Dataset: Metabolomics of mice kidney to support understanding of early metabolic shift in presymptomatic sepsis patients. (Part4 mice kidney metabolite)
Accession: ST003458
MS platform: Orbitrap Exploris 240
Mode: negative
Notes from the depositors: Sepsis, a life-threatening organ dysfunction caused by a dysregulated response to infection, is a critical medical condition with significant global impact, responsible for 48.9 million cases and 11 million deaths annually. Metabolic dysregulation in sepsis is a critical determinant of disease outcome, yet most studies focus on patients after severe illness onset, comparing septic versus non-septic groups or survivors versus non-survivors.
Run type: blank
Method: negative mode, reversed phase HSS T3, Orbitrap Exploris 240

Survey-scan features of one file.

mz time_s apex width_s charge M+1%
135.902 50 1.9e6 9 - -
100.934 50 4.2e5 12 - -
123.902 51 1.8e5 47 - -
125.873 52 1.7e6 9 - -
195.811 52 1.2e5 32 - -
127.870 53 1.0e6 7 - -
238.875 55 1.6e5 42 - -
225.897 57 2.2e6 51 - -
227.894 57 7.1e5 51 - -
100.934 57 4.4e5 5 - -
223.902 58 1.4e5 51 - -
248.904 59 1.1e5 45 - -
174.956 60 2.7e6 4 1 3
146.961 60 5.5e5 4 - -
304.914 60 2.2e5 4 - -
320.886 60 2.0e5 4 - -
179.936 61 1.9e5 57 - -
123.902 61 1.7e5 13 - -
100.934 64 5.0e5 9 - -
197.808 66 1.4e7 3 1 2
195.811 66 1.2e7 3 1 2
201.802 66 1.3e6 3 - -
220.814 66 5.5e5 3 - -
123.878 66 2.4e5 7 - -
275.824 66 2.2e5 4 - -
119.908 66 2.1e5 39 - -
222.811 66 1.8e5 3 - -
304.707 66 1.2e5 3 - -
163.897 66 1.1e5 22 - -
207.837 67 5.9e6 4 - -
205.840 67 5.8e6 4 - -
125.873 67 3.6e6 4 1 2
161.850 67 2.4e6 4 1 3
209.834 67 1.8e6 4 1 1
162.839 67 1.0e6 4 - -
160.842 67 9.9e5 3 - -
165.844 67 7.1e5 4 - -
193.816 67 6.5e5 3 - -
218.817 67 5.5e5 3 - -
164.836 67 3.9e5 3 - -
177.845 67 3.6e5 4 - -
129.867 67 3.5e5 8 - -
179.842 67 3.4e5 4 - -
203.844 67 3.2e5 4 - -
257.819 67 2.5e5 4 - -
255.822 67 2.2e5 4 - -
221.842 67 2.1e5 6 - -
273.827 67 2.1e5 3 - -
159.855 67 1.5e5 4 - -
181.839 67 1.3e5 3 - -
206.839 67 1.2e5 4 - -
157.863 67 1.1e5 8 - -
314.736 67 1.1e5 5 - -
215.868 68 3.2e6 9 1 2
187.874 68 4.1e5 10 - -
219.863 68 3.3e5 8 - -
219.845 68 3.0e5 9 - -
189.871 68 2.9e5 11 - -
251.787 68 2.5e5 2 - -
213.873 68 2.1e5 8 - -
228.846 68 2.1e5 7 - -
143.884 68 2.0e5 9 - -
249.789 68 1.6e5 3 - -
230.843 68 1.4e5 7 - -
253.784 68 1.2e5 3 - -
259.817 68 1.1e5 4 - -
283.856 68 1.1e5 11 - -
145.881 68 1.1e5 12 - -
122.894 69 1.1e5 3 - -
153.913 70 1.9e5 174 - -
133.907 70 1.1e5 12 - -
252.916 71 2.6e5 4 - -
242.887 71 2.1e5 4 - -
151.077 73 4.7e5 4 - -
100.934 76 9.0e5 8 - -
144.923 76 2.4e5 13 - -
102.949 77 2.8e5 5 - -
133.907 77 1.2e5 17 - -
100.934 81 4.4e5 7 - -
123.902 81 1.6e5 14 - -
465.787 82 1.2e5 173 - -
178.978 83 1.1e6 46 - -
206.973 83 8.9e5 55 - -
215.160 83 6.2e5 3 1 8
132.868 83 5.0e5 5 - -
134.865 83 3.8e5 5 - -
152.120 83 3.4e5 3 - -
155.874 83 3.0e5 6 - -
102.949 83 3.0e5 5 1 4
157.872 83 2.0e5 6 - -
180.973 83 1.8e5 7 - -
136.863 83 1.4e5 6 - -
239.903 83 1.4e5 16 - -
136.910 83 1.4e5 5 - -
134.988 83 1.3e5 18 - -
126.881 83 1.1e5 5 - -
68.996 84 6.2e5 29 - -
133.907 91 1.1e5 4 - -
145.931 93 3.4e6 28 1 2
100.934 93 1.4e6 4 - -
